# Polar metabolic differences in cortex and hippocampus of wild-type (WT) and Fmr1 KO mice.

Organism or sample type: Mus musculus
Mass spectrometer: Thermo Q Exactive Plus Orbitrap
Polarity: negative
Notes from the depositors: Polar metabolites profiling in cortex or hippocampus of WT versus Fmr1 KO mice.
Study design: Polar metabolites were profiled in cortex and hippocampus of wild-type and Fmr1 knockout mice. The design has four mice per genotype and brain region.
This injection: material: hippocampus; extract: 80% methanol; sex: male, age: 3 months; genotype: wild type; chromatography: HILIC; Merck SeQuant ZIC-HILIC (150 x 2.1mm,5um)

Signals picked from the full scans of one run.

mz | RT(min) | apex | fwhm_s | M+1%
259.012 | 10.71 | 4.1e4 | 13 | -
338.049 | 10.71 | 3.4e4 | 19 | -
346.056 | 10.71 | 2.8e5 | 3 | -
273.038 | 10.71 | 7.8e4 | 17 | -
558.065 | 10.71 | 3.4e4 | 6 | -
347.039 | 10.71 | 2.9e4 | 15 | -
313.004 | 10.73 | 4.6e4 | 22 | -
202.072 | 10.73 | 3.9e4 | 19 | -
201.077 | 10.73 | 3.1e4 | 9 | -
343.050 | 10.73 | 3.0e4 | 20 | -
228.089 | 10.73 | 3.0e4 | 6 | -
667.065 | 10.74 | 1.9e5 | 24 | 37
237.027 | 10.74 | 4.8e4 | 15 | -
635.125 | 10.74 | 3.8e4 | 17 | -
305.570 | 10.76 | 2.7e5 | 19 | -
121.051 | 10.76 | 9.1e4 | 13 | -
157.051 | 10.76 | 8.8e4 | 17 | -
118.040 | 10.76 | 7.9e4 | 12 | -
80.964 | 10.76 | 7.7e4 | 15 | -
131.035 | 10.76 | 7.1e4 | 6 | -
150.066 | 10.76 | 6.7e4 | 13 | -
133.051 | 10.76 | 6.5e4 | 13 | -
109.039 | 10.78 | 2.2e5 | 19 | -
148.051 | 10.78 | 1.2e5 | 17 | -
156.935 | 10.78 | 1.2e5 | 20 | -
145.061 | 10.78 | 1.0e5 | 7 | -
91.029 | 10.78 | 9.8e4 | 19 | -
132.867 | 10.78 | 8.5e4 | 10 | -
92.024 | 10.78 | 6.5e4 | 13 | -
147.067 | 10.78 | 6.4e4 | 12 | -
505.062 | 10.78 | 6.0e4 | 17 | 21
81.044 | 10.78 | 5.6e4 | 19 | -
177.077 | 10.78 | 4.8e4 | 12 | -
709.120 | 10.78 | 4.6e4 | 20 | -
143.034 | 10.78 | 4.0e4 | 22 | -
110.035 | 10.78 | 3.8e4 | 16 | -
333.029 | 10.78 | 3.7e4 | 21 | -
127.050 | 10.78 | 3.0e4 | 10 | -
306.067 | 10.79 | 1.0e5 | 18 | 21
304.061 | 10.79 | 4.9e4 | 17 | -
